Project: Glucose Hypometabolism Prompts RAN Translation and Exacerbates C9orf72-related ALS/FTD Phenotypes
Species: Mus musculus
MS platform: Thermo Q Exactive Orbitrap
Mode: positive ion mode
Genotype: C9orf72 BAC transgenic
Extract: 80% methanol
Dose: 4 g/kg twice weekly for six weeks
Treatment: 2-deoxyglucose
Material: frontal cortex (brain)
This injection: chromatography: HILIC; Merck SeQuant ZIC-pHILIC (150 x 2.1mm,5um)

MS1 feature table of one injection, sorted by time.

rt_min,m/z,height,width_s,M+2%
8.17,283.144,3.7e4,5,-
8.19,375.103,4.9e5,16,-
8.19,510.205,2.2e5,6,-
8.19,434.173,1.3e5,11,-
8.19,255.064,9.2e4,14,-
8.19,364.133,7.5e4,8,-
8.19,74.778,6.7e4,11,-
8.19,194.047,4.9e4,10,-
8.19,153.040,4.4e4,12,-
8.19,213.159,4.0e4,13,-
8.21,575.246,4.9e5,12,-
8.21,560.226,1.7e5,11,-
8.21,239.085,1.0e5,13,-
8.21,316.087,1.0e5,10,-
8.21,829.392,9.2e4,10,-
8.21,572.237,7.6e4,11,-
8.21,287.026,7.3e4,10,-
8.21,170.081,4.9e4,14,-
8.23,278.132,5.4e5,13,-
8.23,582.208,1.5e5,13,-
8.23,168.076,9.9e4,17,-
8.23,106.107,6.0e4,19,-
8.23,253.179,4.2e4,24,-
8.23,285.094,3.7e4,14,-
8.25,553.264,4.9e5,10,-
8.25,147.117,2.5e5,32,-
8.25,104.097,1.6e5,19,-
8.25,289.136,1.5e5,13,-
8.25,158.092,8.9e4,13,-
8.25,651.231,8.9e4,11,-
8.25,851.373,8.2e4,7,-
8.25,684.199,4.6e4,19,-
8.27,317.089,2.3e5,13,-
8.27,329.128,1.2e5,18,-
8.27,198.025,6.9e4,7,-
8.27,225.071,5.8e4,21,-
8.27,126.066,5.0e4,14,-
8.27,73.039,4.8e4,5,-
8.29,273.155,1.4e5,11,-
8.29,307.146,1.1e5,11,-
